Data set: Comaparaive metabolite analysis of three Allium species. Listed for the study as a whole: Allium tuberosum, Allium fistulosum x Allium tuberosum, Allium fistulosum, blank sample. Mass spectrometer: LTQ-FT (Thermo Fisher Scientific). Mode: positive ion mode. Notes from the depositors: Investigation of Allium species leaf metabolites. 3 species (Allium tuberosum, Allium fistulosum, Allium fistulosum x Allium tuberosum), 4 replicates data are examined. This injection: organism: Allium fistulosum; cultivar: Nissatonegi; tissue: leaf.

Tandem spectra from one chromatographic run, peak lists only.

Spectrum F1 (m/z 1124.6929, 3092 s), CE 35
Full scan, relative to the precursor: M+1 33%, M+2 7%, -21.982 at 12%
1106.7340	26
1105.8679	8
1067.7186	8
1066.7021	100
1065.8573	43
995.6714	7

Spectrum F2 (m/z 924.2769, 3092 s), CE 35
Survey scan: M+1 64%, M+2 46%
888.8006	18
888.1639	43
444.8690	13
429.0812	100
370.9565	16
355.1628	72
341.0679	57
325.1583	20
281.0466	18
267.0870	12

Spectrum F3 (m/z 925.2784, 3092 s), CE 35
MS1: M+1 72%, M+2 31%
889.5461	27
888.6394	62
444.9615	19
429.9771	23
428.9816	100
370.9881	21
355.0766	71
341.1141	36
324.9932	18
281.2056	20

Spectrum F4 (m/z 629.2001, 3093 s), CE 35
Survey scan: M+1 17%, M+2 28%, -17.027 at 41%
611.6715	66
610.6408	100
596.9916	56
593.3592	22
592.3658	52
591.0170	22
516.3979	15
437.2067	14
416.2377	26
415.2059	67

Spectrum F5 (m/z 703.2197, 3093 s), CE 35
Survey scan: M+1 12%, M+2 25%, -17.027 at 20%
685.3519	85
684.7162	49
667.4947	100
666.6076	48
613.0295	43
503.0961	65
445.9623	56
429.9749	72
428.9459	66
370.8794	45

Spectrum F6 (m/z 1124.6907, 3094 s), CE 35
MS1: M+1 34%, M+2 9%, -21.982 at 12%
1106.6277	26
1105.6461	7
1096.6407	4
1067.6130	6
1066.6711	100
1065.7307	35
995.6333	7

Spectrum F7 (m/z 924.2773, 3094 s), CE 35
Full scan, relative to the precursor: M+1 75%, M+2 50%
905.4152	10
888.7125	36
887.8354	20
444.9044	36
429.0111	100
371.0463	25
355.1938	53
341.0817	29
325.1094	17
281.1102	15

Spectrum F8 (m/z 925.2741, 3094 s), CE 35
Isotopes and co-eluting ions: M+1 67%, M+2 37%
889.4676	42
888.4800	49
444.9912	26
430.0794	56
429.0071	100
370.9370	31
355.1110	93
342.0925	28
340.9807	45
324.8956	18

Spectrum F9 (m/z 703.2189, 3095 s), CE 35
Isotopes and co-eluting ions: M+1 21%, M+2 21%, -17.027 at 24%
685.4302	94
667.6025	81
666.5247	62
613.0252	44
446.0167	48
444.9752	49
430.0580	100
428.9144	70
370.9233	50
355.1486	38

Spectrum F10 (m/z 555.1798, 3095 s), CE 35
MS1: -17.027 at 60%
548.5407	86
542.8506	100
538.4501	49
537.6177	45
536.4575	79
534.6478	97
526.3598	30
457.9390	66
427.7859	35
427.1137	47

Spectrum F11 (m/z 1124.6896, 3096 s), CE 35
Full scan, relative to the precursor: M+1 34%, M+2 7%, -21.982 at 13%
1106.7140	25
1105.8823	8
1096.7125	4
1067.7091	8
1066.6333	100
1065.6418	30
995.5996	7

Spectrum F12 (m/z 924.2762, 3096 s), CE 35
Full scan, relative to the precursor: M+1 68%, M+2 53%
905.6747	11
888.4574	50
553.3005	8
444.9172	18
429.0428	100
371.0445	24
355.1000	53
341.0432	24
324.9872	14
281.0687	14

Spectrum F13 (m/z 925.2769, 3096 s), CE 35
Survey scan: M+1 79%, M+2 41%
889.5328	16
888.3911	64
444.8446	21
430.0675	22
428.9745	100
371.0149	21
355.1073	63
341.1258	33
324.9515	16
281.0880	14

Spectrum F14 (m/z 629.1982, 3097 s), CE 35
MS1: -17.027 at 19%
612.4963	18
611.4089	87
610.4754	67
598.0812	14
597.0831	94
593.5245	26
592.2655	19
591.2727	27
416.1317	14
415.2341	100

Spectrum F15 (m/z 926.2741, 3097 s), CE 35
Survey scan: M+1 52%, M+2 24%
907.4377	24
890.6949	51
889.6494	100
431.0443	44
430.0358	48
429.0484	88
356.1020	29
355.0339	50
341.0877	30
280.9693	22

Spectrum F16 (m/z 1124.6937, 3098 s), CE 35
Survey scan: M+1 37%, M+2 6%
1106.7091	27
1105.8385	10
1096.6823	4
1067.6117	7
1066.6421	100
1065.7504	41
995.5618	6

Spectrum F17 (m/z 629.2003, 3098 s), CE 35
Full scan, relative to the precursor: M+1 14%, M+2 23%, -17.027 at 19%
611.4735	62
610.3721	95
597.3569	33
596.4133	16
593.4589	33
592.4429	22
591.3077	26
529.3474	17
415.2208	100
265.1132	17

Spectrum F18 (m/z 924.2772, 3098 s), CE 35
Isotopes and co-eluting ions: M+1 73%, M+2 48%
905.5917	12
888.5098	47
444.9457	21
429.0670	100
370.9751	37
355.0407	81
341.1150	35
325.0821	24
281.1453	17
267.1349	10

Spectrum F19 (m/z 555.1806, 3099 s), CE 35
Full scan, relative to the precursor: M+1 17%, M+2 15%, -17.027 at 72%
548.3729	100
542.8058	52
539.2599	22
537.3012	36
534.7546	43
531.3716	27
509.8471	25
498.9409	31
490.8671	23
469.0443	25

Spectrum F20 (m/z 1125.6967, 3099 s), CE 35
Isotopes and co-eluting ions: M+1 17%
1107.6750	12
1106.6597	23
1067.6221	39
1066.6034	100
995.5967	6

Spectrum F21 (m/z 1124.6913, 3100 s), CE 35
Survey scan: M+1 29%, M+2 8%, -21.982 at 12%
1106.7305	28
1105.8381	10
1067.6853	7
1066.6849	100
1065.8561	55
1038.7188	4
995.6465	9

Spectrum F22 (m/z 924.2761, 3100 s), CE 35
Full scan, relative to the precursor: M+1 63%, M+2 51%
888.7245	43
888.0775	12
444.8917	25
429.0518	100
371.0151	23
355.0954	68
341.0045	32
325.0911	22
281.1122	22
267.0678	12

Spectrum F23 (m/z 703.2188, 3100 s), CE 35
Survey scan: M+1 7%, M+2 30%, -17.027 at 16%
685.3060	100
667.4563	87
666.5004	66
613.0065	54
445.9116	85
444.8453	78
430.0596	97
429.0009	94
371.9402	40
371.0651	63

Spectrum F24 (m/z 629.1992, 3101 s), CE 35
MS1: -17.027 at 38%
612.0159	38
611.3215	51
610.3226	96
597.3527	38
596.6209	38
593.4365	27
592.4924	40
591.3801	28
416.2301	25
415.2205	100

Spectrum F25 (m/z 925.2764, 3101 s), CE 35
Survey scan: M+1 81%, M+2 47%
889.6189	26
888.9063	38
445.0215	28
430.1274	39
429.0098	100
371.0238	28
356.0837	23
355.0513	71
341.1312	43
325.1191	32

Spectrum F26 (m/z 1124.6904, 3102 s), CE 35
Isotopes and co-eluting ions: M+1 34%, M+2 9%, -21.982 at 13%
1106.6685	24
1105.6411	11
1067.6063	6
1066.6221	100
1065.6541	48
995.6489	6
994.7141	5

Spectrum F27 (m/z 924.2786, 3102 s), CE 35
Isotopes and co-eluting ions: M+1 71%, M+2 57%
888.5955	69
887.7042	15
444.8708	30
429.0093	100
370.9811	27
355.2035	50
340.9791	41
325.0693	20
281.1708	18
267.1527	19

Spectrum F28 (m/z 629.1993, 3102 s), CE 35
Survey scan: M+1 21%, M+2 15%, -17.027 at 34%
611.4547	80
610.4146	55
597.3503	40
593.4857	26
592.4001	21
591.3428	25
583.4968	21
582.8046	14
416.3023	17
415.2323	100

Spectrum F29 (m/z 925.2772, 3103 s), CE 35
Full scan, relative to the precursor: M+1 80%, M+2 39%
889.5246	35
888.4749	63
429.9797	31
428.9380	100
370.9980	22
356.0750	21
355.1063	58
341.0461	34
324.9865	17
281.1664	17

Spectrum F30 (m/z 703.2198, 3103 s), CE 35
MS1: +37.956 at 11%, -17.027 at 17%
685.4788	100
667.7375	71
666.2256	44
612.8813	49
446.0099	49
444.8666	55
430.1165	82
429.0189	65
372.0211	45
370.9632	46

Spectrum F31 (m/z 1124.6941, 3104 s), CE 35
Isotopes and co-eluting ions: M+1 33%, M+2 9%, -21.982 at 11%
1106.6550	26
1105.6726	11
1067.6555	6
1066.6321	100
1065.5947	49
995.6104	7
994.6501	4

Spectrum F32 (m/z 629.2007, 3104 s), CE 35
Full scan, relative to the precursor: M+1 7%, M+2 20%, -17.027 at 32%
611.7079	26
611.0659	55
610.4335	78
597.2117	44
593.4811	31
592.4359	45
530.5330	23
415.3098	100
410.3362	19
309.1576	19

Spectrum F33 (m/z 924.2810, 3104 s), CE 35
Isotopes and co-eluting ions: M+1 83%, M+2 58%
888.5630	34
887.9242	18
444.9528	27
429.0395	100
371.0276	18
355.1565	66
341.1528	55
324.9704	21
281.0841	24
267.1329	19

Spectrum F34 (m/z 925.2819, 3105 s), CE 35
889.3033	21
888.2989	29
445.0255	29
430.1039	24
429.0294	100
370.9551	21
355.1708	57
341.1250	21
325.1506	19
281.1671	17

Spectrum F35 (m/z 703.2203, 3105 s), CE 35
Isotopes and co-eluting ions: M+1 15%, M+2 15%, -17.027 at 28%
685.5143	65
684.7983	34
667.4495	100
666.6151	47
613.0316	32
445.9581	57
444.9666	66
430.0309	75
429.0405	51
370.9288	50

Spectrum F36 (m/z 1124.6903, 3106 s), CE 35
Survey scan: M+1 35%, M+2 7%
1106.6699	28
1105.7451	9
1067.6433	7
1066.6638	100
1065.7548	41
995.5864	7

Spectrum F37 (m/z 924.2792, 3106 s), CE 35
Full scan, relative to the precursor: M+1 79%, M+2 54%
888.6409	35
887.8047	13
503.0081	11
444.9398	10
428.9858	100
371.0234	17
355.1019	34
341.0510	28
325.0766	15
267.0594	10

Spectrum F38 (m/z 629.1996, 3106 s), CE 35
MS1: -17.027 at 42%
612.6387	18
611.4033	99
610.3196	56
600.6658	22
597.3769	72
596.4803	21
593.4432	17
592.3183	82
591.3250	72
415.2312	100

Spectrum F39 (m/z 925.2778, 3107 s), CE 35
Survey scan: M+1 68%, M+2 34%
889.2736	79
888.3373	31
429.8956	62
428.9001	100
370.9478	23
356.1623	35
355.0857	62
341.0128	47
281.1376	25
267.0889	19

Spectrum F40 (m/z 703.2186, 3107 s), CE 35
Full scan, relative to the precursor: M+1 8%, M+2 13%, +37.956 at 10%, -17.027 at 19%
685.5195	72
684.6933	41
667.5041	73
666.5457	53
612.8846	53
446.0220	68
444.9089	54
429.9308	100
428.9513	62
371.0058	40

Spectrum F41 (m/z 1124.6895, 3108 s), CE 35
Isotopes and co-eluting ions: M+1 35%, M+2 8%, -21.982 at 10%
1106.6899	26
1105.7793	9
1067.7308	6
1066.6552	100
1065.6464	38
995.6606	7

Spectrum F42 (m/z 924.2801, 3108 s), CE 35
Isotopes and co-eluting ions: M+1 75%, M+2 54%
905.2462	7
888.5281	32
444.9702	18
428.9880	100
370.9977	21
355.0623	66
341.1565	41
325.1135	10
281.1190	15
267.0595	9

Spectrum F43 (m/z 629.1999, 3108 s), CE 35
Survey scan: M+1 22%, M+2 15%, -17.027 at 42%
620.2200	13
611.4691	48
610.5397	92
597.2797	44
593.4250	28
592.4316	20
583.9882	12
416.2081	19
415.1210	100
397.2176	13

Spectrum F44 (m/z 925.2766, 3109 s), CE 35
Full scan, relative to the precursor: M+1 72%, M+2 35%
906.7260	20
889.5782	44
888.6796	50
888.0576	20
430.1703	42
429.0732	100
371.0021	26
356.0351	22
355.0895	68
340.9570	51

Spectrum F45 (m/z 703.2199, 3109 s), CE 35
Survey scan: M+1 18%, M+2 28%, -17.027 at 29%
685.3666	84
667.5705	82
666.3444	50
445.9880	79
444.9889	65
430.0370	100
428.9875	63
371.9229	55
370.9851	60
355.0251	63

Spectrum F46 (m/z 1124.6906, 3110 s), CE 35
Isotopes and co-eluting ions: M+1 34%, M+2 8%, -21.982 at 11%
1106.6708	26
1105.5709	6
1067.7645	6
1066.6653	100
1065.7312	39
1038.7054	4
995.6436	6

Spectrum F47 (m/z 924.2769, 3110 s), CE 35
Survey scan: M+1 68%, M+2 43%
905.4617	12
888.5466	28
887.9330	14
444.9968	23
428.9855	100
371.0446	22
355.0751	59
340.9791	40
325.0923	18
281.1438	16

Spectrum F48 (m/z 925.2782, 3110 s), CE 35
889.5363	15
888.5085	48
887.8820	14
444.8774	19
430.0582	23
428.9844	100
371.0178	26
355.0595	53
341.0228	28
325.0980	18

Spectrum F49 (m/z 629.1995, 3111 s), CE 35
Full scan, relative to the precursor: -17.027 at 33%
612.3170	15
611.4924	38
610.5718	37
597.2142	18
593.3929	35
592.3414	11
591.4156	17
583.3750	13
495.2538	10
415.1105	100

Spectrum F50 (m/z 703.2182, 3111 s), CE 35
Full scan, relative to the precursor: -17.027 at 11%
685.5169	48
684.7431	41
667.4763	100
666.4368	47
445.9110	70
444.8348	56
430.0112	92
429.0261	80
370.9685	46
355.1938	41

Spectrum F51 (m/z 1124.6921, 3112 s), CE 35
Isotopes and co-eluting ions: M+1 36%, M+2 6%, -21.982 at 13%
1106.6514	27
1105.5997	10
1067.7114	7
1066.5983	100
1065.6543	43
1038.6193	4
995.6040	7

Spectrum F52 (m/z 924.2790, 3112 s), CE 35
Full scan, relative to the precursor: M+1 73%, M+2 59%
888.5837	36
887.9800	25
503.0107	17
445.0549	18
429.0367	100
371.1086	17
355.1317	51
341.0748	39
325.1228	15
281.0963	19

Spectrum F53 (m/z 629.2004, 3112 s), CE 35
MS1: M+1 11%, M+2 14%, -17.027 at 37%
611.4570	81
610.5414	85
597.3279	18
596.4594	13
592.3951	14
591.3261	19
583.7231	14
582.9948	17
416.3361	13
415.3365	100

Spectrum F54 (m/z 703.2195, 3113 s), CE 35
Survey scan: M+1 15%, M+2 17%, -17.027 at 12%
685.3911	60
667.5455	85
666.6184	78
445.9493	66
444.9168	79
429.9904	100
428.9601	91
372.0060	43
370.9446	76
341.1033	44

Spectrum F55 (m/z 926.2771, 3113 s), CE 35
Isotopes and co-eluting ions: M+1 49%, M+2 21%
907.6066	30
890.6022	60
889.9004	65
444.8192	25
431.0990	71
430.0425	80
428.9850	100
370.9192	24
355.1830	46
342.2052	33

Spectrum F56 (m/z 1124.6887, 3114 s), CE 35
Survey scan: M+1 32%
1106.6641	24
1105.7223	12
1067.7546	5
1066.6378	100
1065.6470	41
1038.7675	4
995.6085	8

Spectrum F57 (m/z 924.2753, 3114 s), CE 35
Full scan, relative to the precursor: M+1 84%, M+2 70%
888.6216	41
887.6609	13
444.9680	22
429.0821	100
371.0557	23
358.6523	6
355.0294	55
341.1400	37
325.0452	14
281.1745	17

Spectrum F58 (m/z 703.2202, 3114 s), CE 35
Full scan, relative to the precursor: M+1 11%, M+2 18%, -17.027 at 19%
685.3332	75
667.4947	81
666.4882	62
446.0230	55
444.9673	66
429.9875	100
429.0070	72
372.0646	36
370.8792	47
355.1199	36

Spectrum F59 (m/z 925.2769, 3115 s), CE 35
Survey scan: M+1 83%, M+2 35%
888.6435	56
888.0111	22
444.8666	22
430.0665	18
429.0308	100
370.9863	21
355.0526	68
341.0316	36
325.0905	17
281.2044	16

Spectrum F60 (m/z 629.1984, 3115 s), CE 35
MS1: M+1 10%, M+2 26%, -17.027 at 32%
611.3801	82
610.5166	100
600.5651	23
596.8654	26
593.3377	46
572.3973	25
419.6803	20
417.1589	28
416.2277	30
415.2957	82

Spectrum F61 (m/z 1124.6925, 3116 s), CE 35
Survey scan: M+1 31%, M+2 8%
1106.6497	26
1105.6475	9
1067.6902	5
1066.6416	100
1065.6633	38
995.6013	6

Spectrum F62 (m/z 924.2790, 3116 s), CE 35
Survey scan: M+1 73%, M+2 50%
905.5678	16
888.5801	45
444.8669	20
429.0565	100
370.8523	31
355.1730	74
341.0712	34
325.0582	11
281.1258	15
267.1123	11

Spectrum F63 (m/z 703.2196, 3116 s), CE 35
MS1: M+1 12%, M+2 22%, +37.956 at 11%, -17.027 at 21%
685.5438	80
684.6816	49
667.4803	85
666.4530	67
445.8740	65
444.9864	69
430.0791	100
429.0067	72
371.9708	58
371.0008	50

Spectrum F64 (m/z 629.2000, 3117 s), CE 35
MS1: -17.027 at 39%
619.8870	28
611.3350	68
610.4893	100
597.3342	28
593.2979	29
592.2477	34
591.2603	33
571.9969	25
416.2160	33
415.2512	100

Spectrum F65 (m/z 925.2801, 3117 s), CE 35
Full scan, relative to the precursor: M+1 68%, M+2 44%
906.5977	13
889.4266	27
888.3824	46
430.0139	23
428.9781	100
370.9503	20
355.9097	12
354.9525	47
341.0755	29
280.9512	14

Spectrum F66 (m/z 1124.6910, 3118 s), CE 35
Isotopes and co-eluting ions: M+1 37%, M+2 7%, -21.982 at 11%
1106.5977	24
1105.6362	16
1067.6040	7
1066.6146	100
1065.6317	58
1038.6630	4
995.6493	6
994.7075	5

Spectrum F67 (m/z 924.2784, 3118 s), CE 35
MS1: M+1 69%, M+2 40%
906.5022	10
888.5497	50
444.9089	27
428.9891	100
370.8498	22
355.1677	57
341.0729	33
325.1076	16
281.1136	34
267.0529	13

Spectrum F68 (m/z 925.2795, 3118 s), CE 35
889.7247	36
888.8984	20
888.1284	50
444.9427	29
430.0993	37
429.0110	100
370.9937	21
355.1432	56
341.1047	45
281.1512	21

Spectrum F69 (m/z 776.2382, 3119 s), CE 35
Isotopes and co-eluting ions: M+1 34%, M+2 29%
757.4738	28
740.4838	89
739.2184	29
553.6404	21
502.9807	67
444.9311	27
429.0280	43
371.0577	41
355.1023	35
281.0664	100

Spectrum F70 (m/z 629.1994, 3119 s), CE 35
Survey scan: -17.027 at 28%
611.4378	100
610.3974	65
593.4387	44
592.3881	22
591.1853	20
572.4400	20
517.3729	19
416.1195	18
415.0620	83
353.2885	19

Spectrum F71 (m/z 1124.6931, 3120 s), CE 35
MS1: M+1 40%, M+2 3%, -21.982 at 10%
1106.6663	26
1105.6622	8
1067.5938	5
1066.6379	100
1065.6307	33
995.6382	6

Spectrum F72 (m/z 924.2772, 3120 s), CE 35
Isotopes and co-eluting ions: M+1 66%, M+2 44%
888.4141	48
502.8441	8
445.0046	25
429.0399	100
371.0580	13
355.1062	57
341.1022	39
325.0032	18
281.1007	26
267.1793	13

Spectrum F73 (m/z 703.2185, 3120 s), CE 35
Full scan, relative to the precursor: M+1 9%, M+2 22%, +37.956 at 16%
685.3542	62
667.4941	100
666.5215	70
446.0289	69
444.9106	74
430.0901	95
428.8979	94
371.0532	56
355.0264	36
341.1720	39

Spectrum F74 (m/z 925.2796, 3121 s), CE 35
889.6230	33
888.6705	53
888.0556	21
444.9191	21
430.0523	32
428.9794	100
370.8585	32
355.0837	70
341.0096	29
281.0812	17

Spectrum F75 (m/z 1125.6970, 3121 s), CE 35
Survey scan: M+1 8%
1107.7104	17
1106.6438	30
1096.6312	4
1067.6597	64
1066.7067	100
1066.0691	19
996.6843	4
995.6282	7

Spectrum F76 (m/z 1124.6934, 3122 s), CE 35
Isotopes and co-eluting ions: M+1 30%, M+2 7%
1106.7139	24
1105.7631	8
1096.3979	5
1067.6741	8
1066.6975	100
1065.7019	30
995.7083	6

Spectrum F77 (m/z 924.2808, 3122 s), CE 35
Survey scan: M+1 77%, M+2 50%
888.5275	54
503.1299	11
444.8527	21
428.9717	100
371.0992	31
355.0956	84
340.9945	38
325.0207	13
281.0665	18
267.0862	16

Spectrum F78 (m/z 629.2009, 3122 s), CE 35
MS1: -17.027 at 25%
611.2934	100
610.3795	68
597.2954	18
593.5496	25
592.4894	23
591.2349	27
572.2946	22
516.1461	15
415.2109	15
371.2538	21

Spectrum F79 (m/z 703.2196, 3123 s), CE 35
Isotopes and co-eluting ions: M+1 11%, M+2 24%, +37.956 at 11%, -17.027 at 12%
685.4060	59
684.6199	58
667.4044	76
666.4652	65
446.0579	83
444.9117	81
430.0668	100
428.9819	80
371.9959	49
370.9979	51

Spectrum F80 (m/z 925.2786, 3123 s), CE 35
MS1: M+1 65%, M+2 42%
889.6701	25
888.5173	52
887.7823	20
445.0128	18
428.9812	100
370.9492	22
355.0386	80
341.1213	23
324.9419	14
281.0249	25

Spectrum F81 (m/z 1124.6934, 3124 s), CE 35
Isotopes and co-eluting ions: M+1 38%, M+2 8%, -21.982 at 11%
1106.6733	26
1105.6753	5
1096.7454	5
1067.5996	8
1066.6370	100
1065.7667	36
1038.6440	4
995.6025	7

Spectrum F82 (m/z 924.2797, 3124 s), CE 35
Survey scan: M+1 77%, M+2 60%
888.4194	48
887.6031	12
502.9714	8
444.9413	24
429.0771	100
370.8803	30
355.1050	62
341.0697	39
325.0382	19
281.0773	16

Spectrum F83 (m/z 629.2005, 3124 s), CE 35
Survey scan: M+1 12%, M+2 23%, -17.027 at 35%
611.4814	100
610.4262	83
597.2711	34
593.4205	39
592.4384	32
590.7244	39
582.5418	25
572.4572	28
508.6970	25
415.2924	26

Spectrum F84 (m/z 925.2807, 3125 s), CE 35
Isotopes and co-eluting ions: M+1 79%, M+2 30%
906.4269	21
889.4420	28
888.4984	50
444.8793	17
428.9738	100
370.8142	20
355.0686	50
341.1039	30
325.0301	19
281.0850	17

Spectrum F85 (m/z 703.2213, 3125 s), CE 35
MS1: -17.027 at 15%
685.3812	83
667.5155	100
666.4495	43
446.0448	86
444.8798	59
430.1101	93
428.9559	66
372.0364	38
370.9690	78
355.1602	41

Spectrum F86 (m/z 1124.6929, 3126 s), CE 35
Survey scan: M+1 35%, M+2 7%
1106.7004	25
1105.7822	14
1067.6851	8
1066.6816	100
1065.8164	59
1038.6869	5
995.6516	7

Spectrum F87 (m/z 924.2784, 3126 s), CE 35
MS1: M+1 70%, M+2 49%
905.5276	11
888.5461	32
887.6473	11
444.9778	21
429.0226	100
371.0814	23
355.1379	60
341.1769	20
325.0858	13
281.1266	16

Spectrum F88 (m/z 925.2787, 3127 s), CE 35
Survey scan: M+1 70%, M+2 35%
888.9035	29
888.2141	30
444.8990	22
430.0125	32
428.9644	100
370.9859	34
355.0412	58
341.1559	38
325.0292	26
281.1677	17

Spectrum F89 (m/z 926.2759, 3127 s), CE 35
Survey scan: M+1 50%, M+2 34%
907.8274	38
890.7474	35
889.7932	87
431.0289	31
430.0110	100
428.9756	75
370.9997	37
355.0667	80
340.9979	57
281.0611	32

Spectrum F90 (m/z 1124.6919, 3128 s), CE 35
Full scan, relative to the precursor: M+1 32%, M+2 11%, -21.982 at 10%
1106.6826	25
1105.6731	6
1067.6008	5
1066.6573	100
1065.6772	34
995.6024	6

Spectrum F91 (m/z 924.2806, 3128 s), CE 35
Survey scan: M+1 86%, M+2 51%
888.4853	43
887.8279	21
502.9077	17
444.8633	27
429.0168	100
370.9108	42
355.1747	82
341.0366	51
325.1043	22
281.0645	35

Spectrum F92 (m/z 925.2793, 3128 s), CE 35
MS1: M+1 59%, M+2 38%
889.3176	37
888.3336	43
548.5675	24
429.9887	42
428.9570	100
371.0796	22
355.1252	47
341.0833	29
324.9855	21
281.2285	23

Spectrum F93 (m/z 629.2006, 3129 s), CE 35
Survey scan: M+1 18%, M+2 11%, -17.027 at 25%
611.5485	73
610.4996	100
597.2502	24
592.4130	43
591.3199	20
585.6284	25
583.6729	23
576.2839	27
572.5223	28
415.1829	47

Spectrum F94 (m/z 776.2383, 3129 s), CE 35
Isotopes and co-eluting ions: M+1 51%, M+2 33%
740.3981	86
739.3279	24
701.9338	21
503.0137	65
445.0386	19
428.8704	34
371.0602	29
355.2330	26
341.1707	21
281.1437	100

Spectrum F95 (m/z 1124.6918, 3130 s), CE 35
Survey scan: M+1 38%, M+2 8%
1106.6683	29
1105.6641	17
1067.6500	7
1066.6588	100
1065.6794	74
1038.6252	4
995.6062	6
994.6086	6

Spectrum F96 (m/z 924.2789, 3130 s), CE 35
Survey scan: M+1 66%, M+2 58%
905.3989	11
888.6566	29
888.0263	28
445.0859	23
429.0751	100
371.0184	34
355.1373	71
341.0385	36
325.0506	19
281.1075	20

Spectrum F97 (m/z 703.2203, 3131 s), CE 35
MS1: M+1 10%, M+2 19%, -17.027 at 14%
685.1877	90
667.3514	72
666.5435	42
446.0308	70
444.8586	68
430.1193	100
429.0708	100
372.0870	57
370.9645	48
355.0519	41

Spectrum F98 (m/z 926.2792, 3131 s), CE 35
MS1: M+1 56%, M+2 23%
890.7653	32
889.8931	85
889.0726	31
430.0886	76
428.9927	100
356.1510	43
355.0383	64
342.1233	31
341.0951	48
281.1303	31

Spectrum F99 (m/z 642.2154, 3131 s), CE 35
624.3433	16
623.2946	19
444.8994	45
429.1328	42
370.9757	100
355.0974	78
281.0555	10
267.1212	29
223.0298	17
207.1841	15

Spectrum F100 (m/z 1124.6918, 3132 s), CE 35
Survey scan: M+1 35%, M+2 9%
1106.7297	22
1105.8770	7
1067.6348	5
1066.6355	100
1065.6686	29
1038.7150	4
995.5942	6
